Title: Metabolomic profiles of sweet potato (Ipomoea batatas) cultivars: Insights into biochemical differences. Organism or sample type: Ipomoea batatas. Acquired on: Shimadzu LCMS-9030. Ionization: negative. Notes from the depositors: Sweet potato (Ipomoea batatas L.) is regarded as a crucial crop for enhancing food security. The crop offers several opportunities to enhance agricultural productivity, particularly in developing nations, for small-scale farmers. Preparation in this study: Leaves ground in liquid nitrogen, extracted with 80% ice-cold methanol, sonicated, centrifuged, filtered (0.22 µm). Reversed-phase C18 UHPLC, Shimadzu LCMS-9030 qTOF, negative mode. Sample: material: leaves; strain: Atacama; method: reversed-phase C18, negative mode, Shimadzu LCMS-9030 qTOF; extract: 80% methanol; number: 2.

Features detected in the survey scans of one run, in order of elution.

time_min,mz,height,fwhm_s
6.71,599.3004,1.4e3,7
6.71,580.0635,1.1e3,4
6.71,596.1110,1.1e3,2
6.71,597.4449,1.1e3,5
6.71,721.2353,1.0e3,4
6.72,580.1228,2.3e3,2
6.72,579.8676,1.3e3,2
6.72,597.1398,1.1e3,3
6.72,579.9566,1.0e3,5
6.72,579.8919,1.2e3,1
6.72,595.6852,1.1e3,4
6.72,595.7405,1.0e3,4
6.72,596.7762,9.6e2,8
6.73,595.2023,2.9e3,2
6.73,596.1876,1.7e3,2
6.73,595.8051,1.6e3,3
6.73,595.6941,1.4e3,1
6.73,580.0351,1.3e3,6
6.73,596.3706,1.0e3,2
6.73,596.7438,9.6e2,6
6.73,579.7305,1.2e3,4
6.73,595.9197,1.3e3,3
6.73,809.3296,1.3e3,7
6.73,951.4942,1.2e3,5
6.74,581.4127,1.5e3,2
6.74,580.8075,1.5e3,8
6.74,596.0564,1.3e3,4
6.74,597.4093,1.1e3,7
6.74,649.2738,1.8e3,10
6.74,595.8214,1.8e3,2
6.74,597.2421,1.3e3,3
6.74,596.8335,1.2e3,7
6.74,597.0367,1.0e3,6
6.74,751.3532,2.5e3,6
6.74,665.2818,1.9e3,9
6.74,595.8473,1.8e3,2
6.74,579.7892,1.4e3,4
6.74,579.8414,1.4e3,2
6.74,716.2589,1.4e3,10
6.74,596.0826,1.3e3,3
6.75,441.2538,1.7e3,8
6.75,579.6327,1.3e3,2
6.75,597.9831,1.2e3,3
6.75,580.2302,1.1e3,4
6.75,678.2071,1.1e3,7
6.75,700.2480,1.1e3,3
6.75,627.2804,1.1e3,4
6.75,595.1536,3.8e3,3
6.75,715.2546,3.7e3,10
6.75,580.1680,3.4e3,2
6.75,695.2149,1.8e3,8
6.75,735.3602,1.5e3,5
6.75,596.9199,1.3e3,7
6.75,869.3759,1.2e3,10
6.76,579.6942,1.2e3,2
6.76,580.1318,3.0e3,2
6.76,567.2859,2.4e3,8
6.76,407.2214,2.4e3,10
6.77,421.2278,3.9e3,7
6.77,701.3884,3.8e3,6
6.77,595.8692,2.4e3,2
6.77,767.3702,2.3e3,6
6.77,596.9495,1.4e3,7
6.77,596.0218,1.1e3,4
6.77,579.0993,2.9e3,3
6.77,596.1439,2.6e3,3
6.78,395.2214,2.3e3,6
6.78,580.8411,1.6e3,8
6.78,683.2536,1.3e3,10
6.78,579.0274,1.2e3,4
6.78,699.2484,2.6e3,10
6.78,596.9793,1.4e3,8
6.78,440.2513,1.1e3,8
6.78,580.0894,1.0e3,4
6.78,783.2427,1.0e3,11
6.78,576.3321,2.0e3,9
6.78,694.2087,1.3e3,9
6.78,580.1127,1.1e3,2
6.79,579.2019,3.1e3,2
6.80,579.4589,1.1e3,6
6.80,595.4683,1.1e3,5
6.80,749.3964,2.0e3,3
6.80,612.2538,1.7e3,4
6.80,654.3808,1.5e3,6
6.80,485.2779,1.2e3,7
6.80,579.1771,4.0e3,2
6.80,439.2477,3.9e3,8
6.80,580.1039,1.5e3,2
6.81,578.3208,1.8e3,3
6.81,614.3007,1.6e3,3
6.81,596.1500,1.3e3,1
6.81,534.2383,1.3e3,3
6.81,580.1966,1.2e3,2
6.81,615.2473,1.6e3,4
6.81,445.3911,9.9e2,1
6.82,611.3214,2.6e3,3
6.82,640.1868,1.3e3,3
6.82,613.3007,3.9e3,3
6.82,279.2327,2.4e3,6
6.82,662.2810,1.7e3,27
